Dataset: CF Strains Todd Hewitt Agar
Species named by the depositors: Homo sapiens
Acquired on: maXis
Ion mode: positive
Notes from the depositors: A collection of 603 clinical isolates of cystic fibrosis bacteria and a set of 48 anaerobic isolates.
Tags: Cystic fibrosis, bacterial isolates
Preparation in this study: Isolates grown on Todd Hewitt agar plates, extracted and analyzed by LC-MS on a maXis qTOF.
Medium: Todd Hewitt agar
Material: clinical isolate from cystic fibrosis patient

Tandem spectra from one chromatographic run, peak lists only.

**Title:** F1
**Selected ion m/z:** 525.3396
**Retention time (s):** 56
ProductMz | abundance
----- | -----
86.098 | 143
110.068 | 303
111.075 | 104
120.077 | 194
126.057 | 154
129.100 | 142
147.110 | 111
157.132 | 220
173.127 | 287
201.116 | 139
224.261 | 102
226.157 | 181
244.166 | 706
245.166 | 135
266.153 | 115
282.178 | 114
341.217 | 999
342.219 | 147
END

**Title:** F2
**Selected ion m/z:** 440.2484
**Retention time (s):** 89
ProductMz | abundance
----- | -----
110.070 | 447
116.070 | 385
129.099 | 222
138.055 | 259
146.057 | 222
147.072 | 249
156.072 | 215
169.134 | 261
188.068 | 217
211.102 | 188
215.143 | 334
229.155 | 228
230.049 | 190
230.113 | 190
244.127 | 999
269.166 | 259
272.096 | 173
311.075 | 230
END

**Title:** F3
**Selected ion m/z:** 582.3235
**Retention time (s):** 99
ProductMz | abundance
----- | -----
112.087 | 147
129.102 | 999
158.173 | 143
183.023 | 149
189.119 | 143
203.100 | 151
215.138 | 353
223.107 | 147
240.146 | 139
263.084 | 143
283.122 | 147
332.163 | 141
350.203 | 180
351.159 | 220
354.157 | 157
371.116 | 160
415.223 | 139
465.235 | 141
END

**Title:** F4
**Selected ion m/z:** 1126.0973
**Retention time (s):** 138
ProductMz | abundance
----- | -----
130.076 | 112
188.068 | 632
189.071 | 243
205.096 | 999
206.099 | 226
279.128 | 135
340.204 | 118
344.161 | 118
368.157 | 112
409.181 | 112
431.163 | 108
438.205 | 118
580.689 | 108
601.207 | 108
676.318 | 110
716.249 | 108
922.013 | 151
923.013 | 114
END

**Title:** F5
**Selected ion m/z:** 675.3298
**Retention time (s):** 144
ProductMz | abundance
----- | -----
114.117 | 147
147.073 | 161
188.071 | 225
205.095 | 179
225.122 | 241
227.101 | 175
241.131 | 147
244.124 | 406
247.107 | 243
261.120 | 191
275.141 | 185
276.131 | 231
284.163 | 243
358.184 | 159
393.198 | 153
436.223 | 153
658.299 | 167
675.325 | 999
END

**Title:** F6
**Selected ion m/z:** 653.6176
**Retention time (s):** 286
ProductMz | abundance
----- | -----
118.087 | 176
173.125 | 441
226.113 | 261
227.103 | 245
229.117 | 245
229.156 | 321
244.128 | 545
326.167 | 226
344.179 | 999
344.218 | 187
345.181 | 289
391.232 | 170
453.241 | 310
454.241 | 196
455.262 | 289
583.324 | 550
584.329 | 235
620.301 | 169
END

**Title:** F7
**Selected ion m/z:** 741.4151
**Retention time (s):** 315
ProductMz | abundance
----- | -----
163.047 | 201
175.035 | 240
229.155 | 999
230.122 | 193
230.157 | 290
236.141 | 219
245.114 | 279
264.133 | 334
301.130 | 206
344.177 | 399
345.180 | 282
398.184 | 394
399.183 | 295
439.289 | 535
466.232 | 214
481.170 | 190
484.271 | 292
511.264 | 383
END

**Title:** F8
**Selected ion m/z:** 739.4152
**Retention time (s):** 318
ProductMz | abundance
----- | -----
166.162 | 200
183.149 | 304
201.153 | 181
212.146 | 203
229.153 | 713
230.157 | 317
245.121 | 234
260.098 | 218
266.135 | 181
273.138 | 304
301.125 | 999
339.175 | 181
350.188 | 194
391.891 | 243
398.180 | 541
403.088 | 181
483.300 | 289
559.003 | 203
END

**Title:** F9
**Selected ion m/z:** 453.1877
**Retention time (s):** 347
ProductMz | abundance
----- | -----
81.072 | 93
106.085 | 103
107.088 | 93
108.087 | 76
116.073 | 98
135.068 | 74
139.078 | 95
155.090 | 73
175.036 | 85
181.089 | 89
216.907 | 87
247.132 | 84
259.086 | 78
280.023 | 76
297.037 | 84
305.091 | 77
319.114 | 143
453.187 | 999
END

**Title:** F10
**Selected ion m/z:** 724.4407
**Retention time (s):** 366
ProductMz | abundance
----- | -----
261.309 | 41
285.190 | 40
295.043 | 46
328.097 | 42
385.230 | 44
437.193 | 999
437.274 | 46
438.194 | 319
438.252 | 47
439.202 | 123
454.976 | 42
539.109 | 43
575.174 | 48
END

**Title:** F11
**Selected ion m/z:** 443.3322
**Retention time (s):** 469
ProductMz | abundance
----- | -----
102.090 | 101
121.097 | 80
145.096 | 94
152.114 | 89
164.924 | 119
202.104 | 83
203.100 | 92
233.080 | 80
254.930 | 99
270.099 | 78
279.092 | 78
283.162 | 85
288.935 | 101
315.187 | 87
340.324 | 103
341.239 | 96
341.327 | 94
443.332 | 999
END

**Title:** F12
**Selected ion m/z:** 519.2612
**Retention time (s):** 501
ProductMz | abundance
----- | -----
138.053 | 110
151.035 | 99
162.047 | 108
188.142 | 128
221.111 | 99
229.140 | 115
246.986 | 119
251.051 | 187
275.129 | 101
294.364 | 103
307.107 | 246
308.116 | 110
322.040 | 110
363.169 | 154
371.161 | 115
381.300 | 99
516.374 | 123
519.265 | 999
END
